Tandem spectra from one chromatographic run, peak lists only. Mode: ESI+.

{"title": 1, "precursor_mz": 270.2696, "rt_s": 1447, "mz": [137.128,158.200,207.037,210.214,212.134,214.269,229.100,234.232,235.220,252.179,253.217], "relInt": [0.064,0.047,0.037,0.032,0.064,0.043,0.035,0.063,0.220,0.367,1.000]}

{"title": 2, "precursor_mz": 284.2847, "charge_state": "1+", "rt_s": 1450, "mz": [247.244,248.268,249.252,266.265,267.256], "relInt": [0.060,0.157,0.517,0.300,1.000]}

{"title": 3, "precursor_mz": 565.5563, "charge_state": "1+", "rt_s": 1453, "mz": [282.277,283.246,284.243], "relInt": [0.564,1.000,0.600]}

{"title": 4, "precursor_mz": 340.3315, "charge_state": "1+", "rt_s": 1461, "mz": [172.088,253.283,255.014,267.325,280.290,281.243,291.330,298.313,304.334,309.377,312.349,322.284,323.284,324.297], "relInt": [0.085,0.093,0.093,0.706,0.250,0.163,0.183,0.432,0.129,0.082,1.000,0.815,0.417,0.103]}

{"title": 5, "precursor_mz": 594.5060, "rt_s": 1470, "mz": [234.083,245.226,247.242,248.098,257.173,263.237,264.180,265.252,280.263,282.279,313.235,344.192,346.208,362.202], "relInt": [0.052,0.095,0.053,0.074,0.061,0.240,0.081,0.066,0.175,0.342,0.829,0.467,1.000,0.090]}

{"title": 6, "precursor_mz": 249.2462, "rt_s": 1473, "mz": [122.029,135.096,136.047,137.013,150.078,151.119,152.078,164.066,165.094,178.062,179.155,192.123,193.152,207.158], "relInt": [0.559,0.397,0.852,0.758,1.000,0.854,0.310,0.762,0.753,0.443,0.638,0.372,0.556,0.304]}

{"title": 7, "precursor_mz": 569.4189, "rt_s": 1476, "mz": [215.090,287.274,288.277,311.318,367.378,428.219,428.900,471.377,495.514,509.340,537.545,551.483,552.511,553.366], "relInt": [0.085,0.064,1.000,0.227,0.050,0.055,0.100,0.065,0.077,0.159,0.051,0.480,0.131,0.059]}

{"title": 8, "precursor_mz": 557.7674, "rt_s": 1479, "mz": [297.245,411.336,425.340,497.324,498.341,513.493,515.412,521.514,522.589,539.524,540.482,541.560,548.791,549.705], "relInt": [0.110,0.147,0.117,0.217,0.185,0.148,0.253,0.101,0.154,0.791,1.000,0.264,0.148,0.284]}

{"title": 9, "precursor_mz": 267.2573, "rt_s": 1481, "mz": [81.071,95.051,96.122,109.044,111.058,136.035,150.036,151.140,152.116,165.132,166.097,247.295,248.208,249.218], "relInt": [0.059,0.070,0.064,0.065,0.076,0.054,0.060,0.072,0.058,0.052,0.051,0.093,0.344,1.000]}

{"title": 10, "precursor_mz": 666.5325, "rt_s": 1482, "mz": [184.083,383.283,384.196,385.200,437.392,525.945,542.529,546.569,568.448,609.624,610.533,631.789,648.557,649.523], "relInt": [0.056,0.098,0.442,0.814,0.058,1.000,0.065,0.073,0.085,0.066,0.092,0.054,0.262,0.062]}

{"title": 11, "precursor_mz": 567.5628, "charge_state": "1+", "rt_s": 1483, "mz": [266.220,282.220,283.242,284.228,285.240,286.256,549.449], "relInt": [0.031,0.165,0.634,1.000,0.718,0.215,0.076]}

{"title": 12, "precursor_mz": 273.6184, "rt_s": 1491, "mz": [149.028,160.958,174.085,175.941,177.159,189.192,196.159,199.159,212.199,239.143,244.032,255.300,256.250,257.194], "relInt": [0.283,0.119,0.187,0.112,0.172,0.329,0.177,0.192,0.202,0.448,0.112,0.482,0.728,1.000]}

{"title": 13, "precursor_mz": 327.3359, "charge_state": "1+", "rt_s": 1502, "mz": [98.984,121.105,127.940,164.921,197.923,268.300], "relInt": [1.000,0.182,0.235,0.245,0.194,0.213]}

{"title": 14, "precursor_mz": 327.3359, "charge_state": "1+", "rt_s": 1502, "mz": [165.153,174.961,215.197,229.269,250.909,253.218,263.270,267.239,271.228,280.278,282.336,285.125,309.308,310.334], "relInt": [0.104,0.192,0.108,0.099,1.000,0.405,0.106,0.575,0.114,0.140,0.416,0.244,0.974,0.417]}

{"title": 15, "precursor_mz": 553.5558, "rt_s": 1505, "mz": [270.259,271.261,272.252,282.272,283.263,284.249,535.515], "relInt": [0.270,0.518,0.249,0.479,1.000,0.535,0.053]}

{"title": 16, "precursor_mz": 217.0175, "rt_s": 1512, "mz": [111.070,114.025,121.056,125.017,128.943,130.033,147.161,155.017,157.084,173.016,175.115,181.088,189.178,199.127], "relInt": [0.050,0.081,0.086,0.038,0.131,0.051,0.142,0.630,0.372,0.738,0.164,0.047,0.124,1.000]}

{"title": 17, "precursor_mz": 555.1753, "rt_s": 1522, "mz": [283.355,284.264,371.330,372.207,442.393,473.762,495.418,498.517,520.490,526.141,536.701,537.498,538.579,546.995], "relInt": [0.156,0.168,0.054,0.050,0.062,0.055,0.054,0.078,0.110,0.100,0.091,1.000,0.744,0.073]}

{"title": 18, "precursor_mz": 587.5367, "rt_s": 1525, "mz": [306.250,306.946,447.401,457.327,499.443,527.492,529.585,530.753,531.374,532.314,541.714,543.165,569.652,570.527], "relInt": [0.221,0.104,0.134,0.096,0.193,0.129,0.215,0.194,1.000,0.263,0.104,0.088,0.526,0.309]}

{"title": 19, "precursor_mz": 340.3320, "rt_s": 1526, "mz": [136.022,265.276,266.303,269.215,280.172,281.346,287.324,291.295,298.263,305.225,309.227,312.384,322.289,323.230], "relInt": [0.040,0.061,0.144,0.369,0.076,0.060,0.042,0.049,0.051,0.060,0.268,0.150,1.000,0.415]}

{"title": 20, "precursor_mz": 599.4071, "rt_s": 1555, "mz": [128.953,142.032,169.929,169.972,193.046,219.174,220.177,221.181,304.806,348.863,349.765,419.909,461.189,520.742], "relInt": [0.050,0.038,0.036,0.033,0.037,0.812,1.000,0.306,0.033,0.042,0.032,0.039,0.037,0.038]}

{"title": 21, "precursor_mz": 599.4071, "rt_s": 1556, "mz": [203.143,204.178,219.144,220.142,221.157,525.626,526.547,541.433,543.585,580.885,582.269,591.259], "relInt": [0.036,0.032,0.911,1.000,0.422,0.031,0.048,0.041,0.034,0.101,0.521,0.036]}

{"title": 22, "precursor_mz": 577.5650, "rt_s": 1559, "mz": [265.320,270.273,282.275,291.284,296.336,308.293,321.359,360.213,445.480,517.515,519.452,559.532,560.642,568.903], "relInt": [0.067,0.128,0.198,0.097,0.236,1.000,0.056,0.062,0.065,0.126,0.060,0.379,0.125,0.115]}

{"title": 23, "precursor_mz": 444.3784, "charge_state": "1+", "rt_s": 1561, "mz": [327.260,328.174,338.273,341.076,368.807,372.370,381.381,398.680,399.393,422.087,426.437,427.418,428.243,429.222], "relInt": [0.156,0.179,0.112,0.105,0.116,0.092,0.229,0.085,0.331,0.091,1.000,0.514,0.172,0.144]}

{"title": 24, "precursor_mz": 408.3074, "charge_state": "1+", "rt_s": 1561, "mz": [164.105,178.120,206.152,221.176,248.162,249.165,250.178,266.172,267.175,268.178,326.242,348.189,390.299,408.312], "relInt": [0.104,0.210,0.100,0.159,0.312,0.125,1.000,0.597,0.297,0.163,0.213,0.254,0.189,0.448]}

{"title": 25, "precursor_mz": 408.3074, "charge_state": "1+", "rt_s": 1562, "mz": [220.154,221.143,222.180,249.136,250.143,266.171,294.128,327.325,334.343,362.349,363.336,390.320,391.301,406.348], "relInt": [0.155,0.814,0.224,0.295,1.000,0.634,0.063,0.105,0.075,0.595,0.193,0.130,0.068,0.407]}

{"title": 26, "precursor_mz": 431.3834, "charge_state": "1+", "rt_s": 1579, "mz": [97.040,98.984,118.132,128.953,146.078,178.085,208.953,210.950,311.294,312.299,313.297,359.782], "relInt": [0.034,1.000,0.037,0.065,0.038,0.041,0.166,0.136,0.293,0.040,0.060,0.052]}

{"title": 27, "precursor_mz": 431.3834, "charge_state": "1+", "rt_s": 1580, "mz": [173.181,174.126,209.036,227.105,228.207,229.216,244.079,245.108,311.376,320.899,322.986,387.215,414.419,415.357], "relInt": [0.237,0.242,0.186,0.163,0.213,0.167,1.000,0.694,0.259,0.341,0.183,0.187,0.165,0.292]}

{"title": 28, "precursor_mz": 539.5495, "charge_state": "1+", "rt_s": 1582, "mz": [125.128,128.953,134.886,184.073,234.917,245.812,269.240,270.279,319.098,320.904,322.889,389.009,463.528,491.188], "relInt": [0.052,0.262,0.058,0.144,0.202,0.057,0.060,1.000,0.058,0.053,0.051,0.053,0.056,0.054]}

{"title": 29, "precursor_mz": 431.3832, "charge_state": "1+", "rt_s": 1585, "mz": [98.984,131.086,149.044,173.132,175.147,189.024,208.953,210.950,228.194,311.295,312.297,343.013,361.024,410.341], "relInt": [1.000,0.053,0.055,0.085,0.082,0.045,0.200,0.104,0.103,0.124,0.393,0.213,0.157,0.047]}

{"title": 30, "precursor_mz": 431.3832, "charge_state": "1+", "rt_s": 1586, "mz": [149.101,163.086,173.095,191.121,198.249,209.139,226.165,227.270,228.177,244.097,318.961,320.987,343.045,386.182], "relInt": [0.052,0.100,0.263,0.084,0.045,0.131,0.087,0.042,0.194,1.000,0.048,0.057,0.057,0.053]}

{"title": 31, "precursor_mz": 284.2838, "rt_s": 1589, "mz": [247.264,248.159,249.197,266.197,267.204], "relInt": [0.031,0.049,0.524,0.155,1.000]}

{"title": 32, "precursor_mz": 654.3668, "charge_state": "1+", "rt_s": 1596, "mz": [254.299,298.110,395.246,465.654,511.406,568.473,569.243,591.456,594.844,596.771,598.471,636.537,637.369,645.917], "relInt": [0.033,0.043,0.038,0.034,0.099,0.051,0.064,0.042,0.068,0.064,0.038,0.109,1.000,0.033]}

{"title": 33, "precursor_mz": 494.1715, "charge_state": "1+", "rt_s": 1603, "mz": [109.082,265.178,409.060,428.504,431.435,432.400,435.873,436.499,438.872,447.479,449.433,458.510,475.566,476.528], "relInt": [0.044,0.036,0.102,0.049,0.118,0.070,0.033,0.086,0.038,0.051,0.055,0.080,0.203,1.000]}

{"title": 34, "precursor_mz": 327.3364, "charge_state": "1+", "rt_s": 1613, "mz": [89.048,175.062,197.111,214.227,235.171,243.155,251.051,255.251,267.200,271.281,281.262,299.352,309.361,310.322], "relInt": [0.052,0.075,0.063,0.073,0.049,0.112,0.586,0.160,0.153,0.095,0.046,0.243,1.000,0.454]}

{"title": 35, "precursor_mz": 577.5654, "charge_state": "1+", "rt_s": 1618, "mz": [279.280,282.236,296.243,517.431,559.504,560.442,569.201], "relInt": [0.039,0.861,1.000,0.039,0.051,0.036,0.037]}

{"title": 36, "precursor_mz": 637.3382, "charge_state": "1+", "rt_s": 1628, "mz": [133.086,147.116,165.031,241.062,297.125,337.023,353.187,393.086,449.146,469.114,525.174,525.241,581.231,581.308], "relInt": [0.076,0.044,0.103,0.043,0.090,0.134,0.678,0.406,0.031,0.080,0.456,0.080,1.000,0.325]}

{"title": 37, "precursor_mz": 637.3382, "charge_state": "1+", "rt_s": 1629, "mz": [353.252,525.270,581.342,629.162], "relInt": [0.062,0.051,1.000,0.357]}

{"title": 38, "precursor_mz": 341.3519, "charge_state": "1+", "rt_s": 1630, "mz": [91.099,106.877,124.864,128.953,176.892,209.078,231.875,296.294,307.022,324.986,325.986,327.305], "relInt": [0.044,0.038,0.056,0.306,0.039,0.073,0.047,0.094,0.044,1.000,0.279,0.058]}

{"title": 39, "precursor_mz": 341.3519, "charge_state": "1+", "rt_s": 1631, "mz": [209.107,229.136,255.231,257.130,267.129,271.298,295.247,299.369,306.271,313.314,323.334,324.309,325.060,326.070], "relInt": [0.193,0.206,0.202,0.155,0.443,0.279,0.214,0.195,0.291,0.216,0.880,1.000,0.813,0.215]}

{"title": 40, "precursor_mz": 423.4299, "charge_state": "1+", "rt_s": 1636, "mz": [140.042,141.090,349.312,363.349,381.449,387.389,405.375,406.400,415.040], "relInt": [1.000,0.042,0.110,0.044,0.032,0.049,0.326,0.063,0.035]}

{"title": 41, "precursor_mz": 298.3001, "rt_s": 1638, "mz": [256.235,261.289,262.269,263.204,280.214,281.246,282.074], "relInt": [0.031,0.064,0.032,0.477,0.095,1.000,0.035]}

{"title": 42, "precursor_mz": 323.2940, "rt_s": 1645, "mz": [95.085,109.101,113.059,123.080,123.117,137.096,137.132,141.091,151.148,155.107,197.153,277.288,305.283,323.292], "relInt": [0.246,0.336,0.534,0.180,0.452,0.242,0.345,0.186,0.302,0.383,0.181,0.341,0.352,1.000]}

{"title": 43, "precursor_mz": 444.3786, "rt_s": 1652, "mz": [109.101,128.953,132.131,184.995,185.002,188.127,211.044,246.120,311.293,351.423], "relInt": [0.236,0.382,0.256,0.211,0.200,0.287,0.260,0.237,1.000,0.235]}

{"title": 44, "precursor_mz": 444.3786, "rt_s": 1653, "mz": [188.132,311.337,341.153,359.239,360.100,384.347,387.447,388.337,398.353,399.351,400.236,426.450,427.318,429.205], "relInt": [0.227,0.510,0.097,0.143,0.202,0.157,0.128,0.106,0.103,0.191,0.096,1.000,0.548,0.887]}

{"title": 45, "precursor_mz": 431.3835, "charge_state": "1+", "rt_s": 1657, "mz": [163.075,173.073,175.045,181.077,193.105,198.140,209.078,226.122,227.112,228.127,244.099,272.200,320.874,342.979], "relInt": [0.095,0.203,0.078,0.079,0.089,0.136,0.117,0.081,0.146,0.549,1.000,0.083,0.084,0.119]}

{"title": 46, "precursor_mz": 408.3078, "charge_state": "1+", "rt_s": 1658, "mz": [220.154,221.161,222.089,249.228,250.153,266.240,294.181,334.407,347.397,348.278,362.335,363.285,390.386,391.381], "relInt": [0.416,1.000,0.220,0.546,0.906,0.570,0.312,0.133,0.113,0.111,0.972,0.520,0.901,0.411]}

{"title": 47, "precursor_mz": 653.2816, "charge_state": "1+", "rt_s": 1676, "mz": [99.026,329.096,353.000,385.159,409.063,485.093,541.156,597.218,653.281], "relInt": [0.030,0.147,0.038,0.037,0.151,0.042,0.554,1.000,0.403]}

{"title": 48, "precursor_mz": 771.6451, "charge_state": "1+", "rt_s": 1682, "mz": [244.102,479.170,525.353,686.376,687.105,711.530,712.567,713.671,727.393,728.489,729.391,753.568,754.536,762.836], "relInt": [0.322,1.000,0.261,0.965,0.284,0.635,0.685,0.719,0.291,0.474,0.447,0.889,0.457,0.374]}

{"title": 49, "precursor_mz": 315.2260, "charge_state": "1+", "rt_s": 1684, "mz": [117.070,296.331,297.335,315.227], "relInt": [0.019,0.048,0.128,1.000]}

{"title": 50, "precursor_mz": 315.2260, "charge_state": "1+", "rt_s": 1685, "mz": [117.036,193.112,231.262,255.297,259.189,297.314], "relInt": [0.117,0.052,0.043,0.035,0.045,1.000]}

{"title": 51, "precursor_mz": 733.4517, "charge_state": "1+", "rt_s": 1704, "mz": [184.016,185.032,525.593,612.582,648.362,649.296,651.433,670.497,673.716,675.030,689.328,698.346,715.550,716.528], "relInt": [0.894,0.373,0.272,0.237,0.406,0.287,0.294,0.430,0.546,0.341,0.224,0.457,0.621,1.000]}

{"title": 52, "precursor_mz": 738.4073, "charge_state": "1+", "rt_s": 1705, "mz": [213.122,530.383,548.297,549.328,640.523,720.605,729.639], "relInt": [0.053,0.067,1.000,0.173,0.071,0.082,0.030]}

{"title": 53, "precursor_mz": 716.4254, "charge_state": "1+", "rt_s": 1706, "mz": [189.109,191.071,207.056,285.189,410.119,508.322,547.220,548.233,603.607,604.239,631.283,660.270,698.563,699.490], "relInt": [0.062,0.175,0.536,0.069,1.000,0.103,0.131,0.485,0.073,0.167,0.074,0.526,0.174,0.141]}

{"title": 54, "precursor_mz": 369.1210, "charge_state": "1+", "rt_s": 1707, "mz": [147.065,149.045,167.055,181.026,225.043,281.051,299.061,340.357,341.360], "relInt": [0.355,1.000,0.089,0.049,0.049,0.608,0.409,0.273,0.110]}

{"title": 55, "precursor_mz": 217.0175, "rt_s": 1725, "mz": [128.948,129.860,133.026,155.044,155.966,157.088,158.006,159.071,161.164,173.134,175.087,189.214,199.099,200.000], "relInt": [0.082,0.075,0.081,0.524,0.072,0.569,0.143,0.085,0.071,1.000,0.090,0.092,0.923,0.089]}

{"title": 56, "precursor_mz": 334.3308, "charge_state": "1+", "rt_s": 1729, "mz": [123.023,135.115,177.152,179.216,198.172,212.263,233.209,238.302,252.310,264.235,299.275,316.352,317.329,334.328], "relInt": [0.030,0.031,0.031,0.036,0.061,0.032,0.049,0.035,0.072,0.055,0.282,0.166,1.000,0.619]}

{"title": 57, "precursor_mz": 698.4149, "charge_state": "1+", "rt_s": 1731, "mz": [191.153,221.207,452.405,508.287,586.396,600.681,613.207,641.668,642.443,681.595], "relInt": [0.052,0.032,0.132,0.304,0.071,0.041,0.030,0.031,1.000,0.108]}

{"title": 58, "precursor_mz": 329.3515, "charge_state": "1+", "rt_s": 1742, "mz": [98.984,128.953,131.122,146.049,174.991,195.036,209.094,226.886,241.239,255.123,299.314,301.328,311.273,311.315], "relInt": [1.000,0.223,0.106,0.107,0.202,0.192,0.189,0.231,0.104,0.142,0.286,0.436,0.123,0.278]}

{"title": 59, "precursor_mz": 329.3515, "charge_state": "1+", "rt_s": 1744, "mz": [175.049,187.089,203.171,209.114,227.027,251.037,253.080,255.142,270.248,271.214,284.180,301.343,311.308,312.273], "relInt": [0.242,0.118,0.126,0.156,0.109,0.406,1.000,0.097,0.154,0.110,0.141,0.792,0.767,0.201]}

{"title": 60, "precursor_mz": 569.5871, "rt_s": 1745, "mz": [284.294,285.298,286.301], "relInt": [0.583,1.000,0.543]}

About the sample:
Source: Homo sapiens
Instrument: LTQ Orbitrap Velos
Sample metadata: material: Calu-3 2B4 cells; treatment: MERS-CoV delta4b mutant infection; time: 24 hours; method: lipidomics, positive mode
Title: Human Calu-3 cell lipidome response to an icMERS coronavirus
